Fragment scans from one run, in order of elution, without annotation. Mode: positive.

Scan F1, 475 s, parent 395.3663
>50%: m/z 97.1001, 377.3319, 393.3018, 395.3704
10-50%: m/z 82.9428, 85.1039, 95.0872, 109.0973, 119.0820, 123.1156, 125.1309, 137.1285, 141.1639, 143.0858, 145.0974, 147.1188, 157.1023, 159.1132, 183.0219, 195.1201, 198.0555, 214.1622, 255.2091, 292.1575, 376.2662, 378.3255, 380.3141, 393.7822

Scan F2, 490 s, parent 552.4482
>50%: m/z 283.2639, 552.4477
10-50%: m/z 284.2665
<10%: m/z 103.0736, 133.0870, 285.2683, 537.4280, 549.3765, 550.3677

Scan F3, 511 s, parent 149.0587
>50%: m/z 105.0313, 149.0575
10-50%: m/z 110.0575, 121.1010, 126.9673

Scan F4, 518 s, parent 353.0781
>50%: m/z 351.2127, 353.0785
10-50%: m/z 97.1040, 121.0991, 135.1108, 140.1078, 145.0997, 151.0939, 153.0919, 169.1963, 197.1250, 211.1244, 256.1658, 269.0696, 273.1576, 280.2501, 308.1843, 311.2663, 312.3334, 313.6698, 334.1960, 334.3086, 335.2070, 335.2838, 336.2997, 337.2810, 351.1136, 351.1708

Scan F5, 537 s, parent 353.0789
>50%: m/z 351.1834, 351.2142, 353.0797
10-50%: m/z 90.9766, 95.0872, 175.1457, 177.0370, 201.1279, 203.0495, 215.0680, 226.9436, 230.1320, 237.2547, 242.1171, 269.1316, 293.2050, 312.3265, 317.2428, 329.1208, 333.1576, 333.1975, 334.3451, 337.2300, 351.1288, 351.3820

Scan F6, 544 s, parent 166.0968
>50%: m/z 124.0865, 166.0990
10-50%: m/z 93.0760, 120.0774, 125.0880, 151.0938, 153.9958
<10%: m/z 107.0567, 129.0299, 137.1051, 149.0604

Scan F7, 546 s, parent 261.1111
>50%: m/z 118.0840, 123.0781, 160.1039, 184.1105, 200.0805, 207.1373, 230.1470, 244.1379
10-50%: m/z 227.1592
<10%: m/z 259.2228

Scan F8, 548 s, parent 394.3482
>50%: m/z 394.3459
10-50%: m/z 377.3282
<10%: m/z 96.0880, 113.1362, 133.0983, 159.1249, 163.1134, 179.0925, 185.0820, 191.1783, 195.1174, 199.1423, 202.9501, 210.1203, 226.9566, 230.1589, 249.1889, 259.0978, 266.1363, 273.2263, 313.2050, 322.2416, 333.1609, 337.1056, 338.1099, 338.8853, 375.2691, 391.7883

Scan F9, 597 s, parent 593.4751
>50%: m/z 593.4720
10-50%: m/z 90.0516, 90.9765, 97.0999, 133.0780, 145.0564, 158.9638, 159.1342, 184.8981, 188.1013, 204.9001, 226.9586, 273.1900, 277.0807, 302.2144, 338.1097, 365.1287, 373.2065, 386.9752, 418.7560, 438.8669, 472.8134, 488.8754, 515.2769, 519.3188, 590.3931, 590.4463, 591.4540

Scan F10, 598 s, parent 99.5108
>50%: m/z 88.0028, 97.0089, 98.0037
10-50%: m/z 79.0201, 86.0287, 87.0050, 89.0022, 90.0046, 92.9457, 96.0452, 97.1353

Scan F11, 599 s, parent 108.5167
>50%: m/z 87.0020, 98.0137
10-50%: m/z 81.9356, 86.0037, 90.9437, 96.0081, 97.0099, 99.0154, 100.1361
<10%: m/z 86.9642, 89.9405, 105.0119

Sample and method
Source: Homo sapiens
Instrument: maXis
Preparation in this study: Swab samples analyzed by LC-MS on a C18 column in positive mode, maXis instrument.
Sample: method: C18 column, positive mode, maXis; material: skin swab, navel
Data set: Surferbiome London
